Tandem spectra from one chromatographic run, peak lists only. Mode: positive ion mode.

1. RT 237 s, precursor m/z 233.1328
125.0948(48)
146.9917(37)
150.9371(61)
155.0844(41)
163.0295(56)
165.0700(43)
178.0918(56)
179.0892(50)
190.0758(43)
193.0994(59)
203.1041(31)
204.0923(100)
205.0911(31)
212.0069(37)
218.1090(78)
219.1221(31)
221.0687(41)

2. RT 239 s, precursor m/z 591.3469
178.0741(7)
203.0732(6)
218.0994(7)
233.1310(12)
234.1324(6)
258.9647(7)
278.1900(100)
279.1927(28)
279.2327(9)
279.9693(6)
289.0566(7)
307.9409(9)
311.1545(8)
325.0039(7)
345.1056(6)
389.1435(7)
402.0486(8)
423.1220(6)
467.0286(14)
472.1239(7)
478.0379(8)
479.0625(6)
495.4314(8)
507.1184(7)
532.2202(6)
535.0041(6)
557.3212(10)
589.0851(11)

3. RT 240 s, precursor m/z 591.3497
80.9462(8)
128.9520(5)
134.9234(6)
153.0672(6)
155.0859(6)
163.0632(5)
171.0637(6)
193.0939(5)
203.0869(6)
204.0810(5)
218.1135(4)
233.1317(12)
245.0494(5)
246.0456(6)
278.1903(100)
279.1933(13)
288.9505(5)
290.9722(7)
307.1631(5)
335.1574(6)
350.0099(7)
355.0589(5)
375.2423(6)
378.0635(6)
389.0285(5)
448.7457(5)
500.5211(6)
557.2253(5)

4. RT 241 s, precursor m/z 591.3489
136.9211(6)
152.8239(8)
158.9960(9)
179.0206(8)
191.0850(18)
209.0423(9)
217.1041(7)
225.0137(6)
233.1296(17)
257.0185(8)
266.9238(7)
278.1523(7)
278.1881(100)
279.1935(41)
282.9214(8)
283.1457(7)
286.1265(7)
299.0987(10)
330.1078(8)
349.1317(7)
419.0147(7)
426.9904(9)
436.0618(7)
465.0908(7)
477.9918(7)
521.0009(7)
522.5768(7)
591.3557(9)

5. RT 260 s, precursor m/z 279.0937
84.0825(11)
91.0527(9)
98.9697(7)
105.0698(9)
117.0679(7)
133.0212(9)
137.0573(11)
163.1160(15)
176.0836(13)
183.0423(10)
190.0330(11)
194.1029(12)
201.0421(35)
202.0483(9)
202.0845(14)
204.0864(14)
218.1261(11)
219.0584(24)
231.1109(8)
233.1334(24)
251.2608(11)
275.0187(8)
279.0911(100)

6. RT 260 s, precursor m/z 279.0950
84.0422(5)
91.0545(6)
105.0728(5)
139.0786(6)
149.0939(4)
155.0794(8)
157.1096(6)
163.0300(8)
173.0463(10)
178.0732(4)
191.0804(7)
195.0778(5)
197.0387(4)
201.0494(17)
203.0284(4)
204.0643(7)
207.0543(5)
210.9816(6)
219.0559(4)
233.1323(9)
234.1158(6)
257.0455(7)
261.1210(7)
276.8595(4)
277.0482(6)
277.2532(6)
279.0932(100)

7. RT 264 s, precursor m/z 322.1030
128.9842(6)
143.0004(9)
151.0959(6)
155.0513(10)
205.0703(8)
208.0068(9)
240.0919(6)
245.0982(5)
267.0545(8)
275.1911(5)
278.1003(7)
286.1398(7)
296.0316(8)
300.1511(10)
301.0298(10)
305.0797(5)
308.0199(5)
322.1034(100)

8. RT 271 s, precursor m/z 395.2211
165.0063(7)
165.0906(6)
235.0950(7)
243.0245(5)
249.1314(5)
265.0862(10)
277.0003(8)
287.0853(4)
293.0768(6)
305.9881(6)
317.0220(4)
319.0105(7)
333.2450(7)
335.1690(5)
358.1768(8)
361.0408(6)
372.9914(5)
377.3363(4)
390.2258(6)
393.1016(8)
393.3068(4)
395.2226(100)

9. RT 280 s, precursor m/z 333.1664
78.0046(8)
86.1123(10)
89.0587(12)
149.0671(7)
151.0973(7)
152.0949(6)
171.0119(6)
172.9075(7)
177.1279(9)
188.9093(5)
219.0779(7)
230.0477(11)
240.9483(9)
289.0040(6)
331.1409(7)
331.1693(8)
331.2335(7)
333.1658(100)

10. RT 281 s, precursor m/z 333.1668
113.0017(7)
136.0153(5)
145.0580(6)
155.1059(6)
193.9924(5)
234.0282(10)
255.0577(5)
263.0364(11)
273.2069(5)
279.0387(5)
289.1540(4)
290.3472(8)
293.1789(5)
295.2214(9)
302.0596(8)
306.0946(5)
313.2227(5)
321.0905(9)
331.2122(23)
333.1691(100)

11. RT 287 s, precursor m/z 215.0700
103.0041(14)
167.0731(26)
184.1129(78)
200.0952(22)
204.0606(50)
206.0679(28)
212.1155(100)
215.0697(42)

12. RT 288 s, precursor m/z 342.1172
82.0720(5)
95.0869(8)
109.0292(5)
184.1111(19)
212.1039(11)
213.1125(4)
240.0703(4)
258.0809(7)
259.0846(4)
268.0935(46)
269.1009(14)
276.0964(8)
280.0699(5)
286.0944(3)
292.1040(9)
294.1036(5)
305.0850(9)
314.0890(26)
316.0837(10)
317.0975(5)
319.0994(7)
325.2498(5)
328.1016(26)
333.1125(35)
333.3090(8)
334.1005(15)
337.3484(4)
342.1165(100)

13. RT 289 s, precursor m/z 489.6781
184.1121(7)
212.1072(4)
240.0712(3)
258.0810(4)
268.0963(46)
269.0982(9)
276.0910(8)
286.1074(2)
292.0871(2)
294.1021(5)
298.0757(5)
305.0811(3)
314.0850(10)
316.0848(7)
319.0977(7)
328.1011(28)
329.1034(3)
333.1137(23)
334.0985(8)
342.1169(70)
343.1200(5)
360.0721(2)
388.1076(6)
489.6785(100)

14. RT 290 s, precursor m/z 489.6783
184.1115(5)
212.1069(5)
240.0681(2)
258.0794(4)
259.0840(1)
268.0961(32)
269.1001(5)
276.0912(6)
280.0657(1)
286.1084(1)
294.1018(3)
298.0742(4)
305.0823(2)
314.0864(7)
316.0855(8)
319.0970(5)
328.1015(17)
329.1039(2)
333.1131(16)
334.0977(6)
342.1172(45)
343.1188(4)
360.0748(1)
370.0972(1)
378.0861(1)
388.1067(4)
389.1096(1)
489.6781(100)

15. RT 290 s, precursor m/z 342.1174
148.0541(3)
184.1089(10)
193.0762(3)
212.0833(3)
212.1080(3)
240.0693(5)
258.0773(6)
268.0952(53)
269.0960(9)
276.0868(3)
284.0517(3)
295.1161(3)
298.0724(4)
305.0745(3)
314.0841(5)
316.0802(5)
318.0871(3)
319.1003(6)
325.2561(3)
328.1018(20)
329.1060(4)
333.1154(36)
333.3292(3)
334.0546(4)
334.1014(7)
335.1047(4)
335.9543(7)
342.1164(100)

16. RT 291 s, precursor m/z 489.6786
184.1118(3)
212.1073(3)
240.0692(1)
258.0792(2)
268.0968(19)
269.1005(3)
276.0888(3)
280.0627(1)
286.1038(1)
294.1007(2)
298.0740(2)
305.0780(1)
314.0858(4)
316.0850(4)
317.0873(1)
319.0982(2)
328.1014(10)
329.1041(1)
333.1133(9)
333.3411(1)
334.1013(3)
342.0616(1)
342.1177(31)
343.1205(3)
344.1144(1)
388.1072(3)
487.0567(2)
489.6781(100)

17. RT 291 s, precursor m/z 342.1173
123.1155(6)
145.0164(6)
147.0067(5)
184.1117(12)
212.1060(16)
258.0780(9)
268.0979(78)
269.1019(9)
276.0871(7)
280.0640(12)
286.0759(5)
286.1098(7)
288.0500(5)
292.0853(7)
294.1020(8)
298.0751(11)
314.0854(33)
316.0881(11)
319.0883(7)
324.6842(6)
325.2513(6)
328.1058(22)
333.1117(50)
333.1978(6)
333.3498(16)
334.0865(12)
340.1280(6)
342.1160(100)

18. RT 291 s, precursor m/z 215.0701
103.0042(12)
121.0154(8)
131.9238(8)
138.0948(8)
140.0570(9)
145.0637(8)
159.0211(7)
159.0922(5)
170.0930(7)
173.0023(7)
179.1343(10)
180.0867(8)
184.1119(40)
190.0491(19)
194.7803(10)
195.0665(9)
198.0811(12)
204.0628(26)
212.0842(7)
212.1084(69)
213.0578(8)
215.0699(100)

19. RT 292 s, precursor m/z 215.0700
85.0005(3)
128.0614(6)
134.0201(3)
135.0078(6)
146.9982(3)
148.9994(3)
157.0092(3)
157.0868(4)
159.1173(5)
165.0017(3)
170.9001(4)
172.0801(5)
173.0973(5)
174.9932(3)
184.1132(14)
186.0506(2)
186.9893(3)
190.0485(4)
191.0457(4)
199.0531(3)
201.0672(3)
201.1077(3)
203.8103(3)
204.0672(27)
206.0674(6)
212.1070(9)
213.1067(4)
215.0698(100)

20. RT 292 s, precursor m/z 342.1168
76.9536(8)
107.0876(9)
149.1306(9)
184.1095(13)
187.0247(10)
212.1047(16)
256.0585(8)
268.0976(88)
269.0953(20)
294.0935(9)
294.1196(12)
298.0648(22)
299.0797(9)
306.7924(8)
314.0873(17)
315.0368(9)
316.0818(43)
319.0925(18)
325.2567(33)
328.1027(16)
328.1617(8)
333.1150(53)
333.3563(17)
334.0906(15)
335.9317(11)
340.1274(14)
340.1918(8)
342.1168(100)

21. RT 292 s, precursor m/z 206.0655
135.0935(14)
179.1433(13)
181.1128(13)
182.9769(36)
184.1118(100)
185.1106(17)
190.0497(57)
195.0473(21)
199.0509(17)
204.0601(23)

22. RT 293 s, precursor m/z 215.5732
100.9927(31)
116.0071(27)
119.9719(17)
125.9863(20)
138.9911(14)
165.0066(17)
166.0409(18)
174.9899(16)
184.1129(100)
190.0389(28)
193.0062(25)
197.0805(23)
202.8560(13)
203.2355(16)
204.0021(14)
204.0657(36)
206.0651(18)
212.1055(32)
214.0595(23)

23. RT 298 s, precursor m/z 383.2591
137.0580(5)
159.0222(7)
163.0685(6)
179.9168(6)
193.1343(5)
194.9728(6)
203.0194(7)
206.9924(6)
231.1694(6)
233.7329(6)
295.1356(5)
297.0934(6)
301.9522(6)
318.0284(7)
323.1439(6)
331.2123(14)
335.0368(9)
335.1358(5)
349.0438(5)
361.0121(10)
363.0682(5)
365.0929(8)
377.7121(11)
381.1299(6)
381.1884(5)
381.2458(39)
381.3328(6)
383.2624(100)

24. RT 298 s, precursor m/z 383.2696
86.0939(48)
185.0468(35)
201.9954(39)
269.0020(25)
285.1302(35)
312.1166(27)
317.0700(44)
327.1835(21)
334.0246(25)
343.1389(37)
351.0599(31)
360.1065(28)
378.0412(24)
379.2312(37)
381.2458(100)

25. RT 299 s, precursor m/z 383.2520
118.0007(4)
137.0560(4)
193.0011(4)
195.0939(5)
196.8645(4)
231.9718(4)
244.0501(4)
247.0750(4)
267.0966(4)
269.0402(4)
273.0275(4)
277.0927(4)
293.1082(6)
297.9814(5)
320.0175(5)
320.9630(5)
331.2810(3)
333.0367(5)
367.3533(6)
381.1654(7)
381.2413(38)
381.3116(3)
381.3312(4)
383.2557(100)

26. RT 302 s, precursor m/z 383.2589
81.0328(9)
137.0540(18)
179.0286(5)
181.0484(7)
211.0291(5)
220.9750(4)
226.1149(7)
229.0381(4)
235.1103(6)
238.0733(4)
248.9149(4)
248.9658(7)
271.0188(7)
301.1259(5)
309.1273(9)
325.0003(5)
331.1348(5)
343.2059(5)
347.0195(4)
361.1432(5)
363.0301(6)
363.6906(6)
365.2880(4)
369.1512(8)
381.2461(58)
381.3282(9)
383.2582(100)

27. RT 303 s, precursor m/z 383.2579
137.0563(10)
168.9575(6)
176.8418(7)
195.0772(7)
237.0190(7)
240.0481(8)
275.1249(10)
294.2126(5)
313.1251(15)
327.0260(10)
329.9629(7)
353.2232(8)
360.2445(9)
367.0389(6)
381.1878(8)
381.2457(72)
383.2598(100)

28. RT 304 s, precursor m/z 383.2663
110.1056(18)
173.0676(13)
212.9845(12)
283.0298(14)
300.1434(16)
305.0602(12)
312.0320(12)
323.1198(12)
330.9954(13)
381.1815(14)
381.2443(100)

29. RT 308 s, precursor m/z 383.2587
74.9303(5)
109.0296(6)
123.0702(6)
137.0566(6)
153.0685(6)
191.1774(5)
199.0848(6)
213.0661(7)
213.8882(9)
221.0539(6)
225.0357(5)
233.0605(5)
251.0169(6)
272.9684(5)
296.1949(6)
296.2626(8)
330.0287(7)
341.1880(5)
341.3550(6)
343.0484(7)
355.1994(6)
365.0961(6)
365.2544(6)
381.2459(60)
383.2638(100)

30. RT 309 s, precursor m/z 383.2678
152.1077(6)
158.9868(5)
189.0070(7)
202.1061(5)
203.0353(8)
203.0757(6)
215.1657(8)
224.9560(5)
230.9410(6)
247.1293(6)
251.1177(6)
254.9548(7)
273.1252(6)
283.0703(5)
290.9902(5)
291.0423(6)
323.0295(6)
329.1315(6)
339.0182(6)
342.0195(7)
362.9817(5)
365.2581(7)
366.2895(5)
368.2543(5)
381.1905(8)
381.2371(15)
383.2626(100)
